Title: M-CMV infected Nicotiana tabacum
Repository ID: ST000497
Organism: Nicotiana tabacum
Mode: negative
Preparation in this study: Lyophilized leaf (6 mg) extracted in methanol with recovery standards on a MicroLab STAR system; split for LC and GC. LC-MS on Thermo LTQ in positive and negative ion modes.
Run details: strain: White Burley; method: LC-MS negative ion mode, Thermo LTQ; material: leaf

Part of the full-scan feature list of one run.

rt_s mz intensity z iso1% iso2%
47 336.7 1.8e3 - - -
47 383.8 1.6e3 - - -
47 320.6 1.6e3 - - -
47 293.9 7.4e2 - - -
48 86.4 4.5e3 - - -
48 156.3 2.2e3 - - -
48 176.3 2.2e3 - - -
48 321.8 1.8e3 - - -
48 340.0 1.4e3 - - -
48 311.4 1.3e3 - - -
48 206.1 1.0e3 - - -
48 273.9 9.8e2 - - -
48 350.6 8.6e2 - - -
48 540.0 8.3e2 - - -
48 443.1 7.9e2 - - -
48 401.8 7.6e2 - - -
48 547.8 7.3e2 - - -
48 132.2 5.3e3 - - -
48 360.7 3.4e3 - - -
48 236.0 2.4e3 - - -
48 304.9 1.6e3 - - -
48 480.3 1.0e3 - - -
48 367.9 8.7e2 - - -
49 204.1 1.9e3 - - -
49 282.1 1.2e3 - - -
49 382.9 1.1e3 - - -
49 394.8 1.1e3 - - -
49 483.8 7.5e2 - - -
49 503.0 2.0e3 - - -
49 421.1 1.0e3 - - -
50 441.1 1.4e3 - - -
50 352.7 8.9e2 - - -
50 289.9 7.1e2 - - -
50 440.7 1.3e3 - - -
50 237.8 1.3e3 - - -
50 320.9 9.9e2 - - -
50 387.0 7.2e2 - - -
50 234.0 2.7e3 - - -
50 279.6 7.4e2 - - -
51 391.0 1.9e3 - - -
51 295.9 9.0e2 - - -
52 310.9 3.4e3 1 23 -
53 311.1 3.8e3 1 20 -
53 309.1 1.5e3 - - -
54 260.0 3.0e3 - - -
56 278.6 2.9e3 - - -
56 296.5 1.8e3 - - -
57 234.1 1.5e3 - - -
57 252.6 1.5e3 - - -
57 359.1 7.8e2 - - -
59 86.3 1.5e3 - - -
59 278.1 9.3e2 - - -
60 322.9 1.6e3 1 28 -
60 263.0 1.4e3 - - -
61 327.2 3.4e3 - - -
61 310.5 9.1e2 - - -
62 242.9 2.2e3 - - -
62 395.1 2.2e3 1 22 -
62 305.1 4.8e3 1 9 6
62 296.2 1.1e3 - - -
62 370.6 8.1e2 1 30 -
63 253.0 3.3e3 - - -
63 271.0 1.8e3 - - -
63 293.1 7.4e2 - - -
64 172.1 4.2e3 - - -
64 459.1 1.1e3 1 32 -
64 402.4 4.8e3 - - -
64 359.2 4.0e3 1 29 11
64 493.2 3.0e3 1 18 22
64 196.9 2.8e3 - - -
64 477.3 2.6e3 1 30 -
64 417.1 2.1e3 1 24 29
64 234.9 1.9e3 - - -
64 326.7 1.7e3 - - -
64 267.0 1.5e3 - - -
64 338.2 1.4e3 1 20 -
64 551.2 1.4e3 1 42 -
64 249.0 1.4e3 - - -
64 196.2 1.2e3 - - -
64 685.2 1.0e3 1 45 27
64 479.3 8.0e2 - - -
64 553.3 7.2e2 - - -
64 363.1 7.0e2 - - -
65 148.1 4.5e3 - - -
65 402.9 1.8e3 - - -
65 282.6 1.2e3 - - -
65 368.8 9.0e2 - - -
65 403.9 8.7e2 - - -
65 404.3 1.2e3 - - -
65 206.0 1.0e3 - - -
65 86.2 9.3e2 - - -
66 405.1 2.7e3 - - -
66 202.0 1.1e3 - - -
66 297.1 2.3e3 - - -
67 279.0 3.9e3 1 19 -
67 260.3 7.7e2 - - -
67 310.6 7.4e2 - - -
67 989.3 7.1e2 - - -
68 784.5 1.5e3 - - -
68 433.1 1.0e3 - - -
68 503.3 1.0e3 - - -
69 317.0 9.5e2 - - -
69 291.0 7.9e2 - - -
69 259.0 7.5e2 - - -
69 261.0 7.0e2 - - -
70 267.1 3.6e3 - - -
70 330.0 3.1e3 1 37 11
70 313.1 3.0e3 - - -
70 404.2 2.0e3 - - -
70 394.6 7.4e2 - - -
70 323.0 6.9e2 - - -
71 203.1 4.8e3 - - -
71 294.9 2.8e3 - - -
71 279.9 1.6e3 - - -
71 302.1 1.1e3 - - -
71 437.2 1.0e3 - - -
71 258.2 9.9e2 - - -
71 391.0 8.0e2 - - -
71 228.0 1.2e3 - - -
71 358.1 9.4e2 - - -
72 225.9 5.0e3 - - -
72 285.7 1.8e3 1 26 29
72 229.9 1.5e3 - - -
72 377.0 9.5e2 1 28 -
72 329.2 1.1e3 - - -
73 237.8 8.5e2 - - -
73 150.0 5.0e3 - - -
73 326.8 2.5e3 - - -
74 222.1 3.8e3 - - -
74 317.0 6.9e2 - - -
75 86.3 1.5e3 - - -
75 294.3 9.5e2 - - -
76 278.6 1.7e3 - - -
76 380.2 1.0e3 - - -
77 396.7 1.0e3 - - -
77 459.1 2.6e3 1 35 -
77 433.1 9.6e2 - - -
77 397.1 8.3e2 - - -
77 216.2 7.9e2 - - -
78 319.3 9.3e2 - - -
78 178.3 4.2e3 - - -
78 208.0 3.9e3 - - -
78 217.0 2.3e3 - - -
78 610.2 9.1e2 - - -
78 260.5 7.7e2 - - -
79 170.1 2.8e3 - - -
79 236.2 1.9e3 - - -
80 353.2 1.3e3 - - -
80 500.1 5.1e3 1 22 -
80 611.2 1.4e3 1 33 -
80 305.1 8.7e2 - - -
80 328.3 8.5e2 - - -
81 361.2 2.9e3 1 15 -
81 142.0 2.4e3 - - -
81 285.1 1.9e3 - - -
81 310.4 7.0e2 - - -
81 311.2 1.6e3 1 20 -
82 291.2 1.8e3 - - -
82 470.3 8.7e2 - - -
82 234.1 2.5e3 - - -
82 342.3 1.5e3 - - -
82 293.1 1.5e3 - - -
82 235.1 9.6e2 - - -
82 204.2 8.5e2 - - -
83 111.0 5.4e3 - - -
83 399.2 4.3e3 1 29 17
83 289.0 3.2e3 1 18 -
83 342.9 2.9e3 - - -
83 327.0 1.8e3 - - -
83 560.0 1.1e3 - - -
83 266.4 1.1e3 - - -
83 304.0 8.5e2 - - -
83 250.8 3.4e3 1 18 -
83 205.1 3.3e3 - - -
83 294.8 3.3e3 1 13 -
83 192.1 3.0e3 - - -
83 267.1 2.6e3 - - -
83 194.2 2.5e3 - - -
83 323.1 2.0e3 1 32 -
83 190.3 1.9e3 - - -
83 559.4 1.5e3 - - -
83 264.5 1.3e3 - - -
83 365.4 1.3e3 - - -
83 423.4 1.2e3 - - -
83 250.1 1.2e3 - - -
83 533.1 1.1e3 - - -
83 439.5 1.0e3 1 23 -
83 522.9 8.5e2 - - -
83 286.2 8.5e2 - - -
83 481.3 7.6e2 - - -
83 294.3 6.9e2 - - -
83 381.3 9.7e2 - - -
83 376.4 7.2e2 - - -
84 419.2 1.6e3 - - -
84 370.1 1.2e3 - - -
84 265.0 8.7e2 - - -
84 418.4 7.7e2 - - -
84 500.3 7.5e2 - - -
85 745.7 1.1e3 - - -
85 254.3 2.7e3 - - -
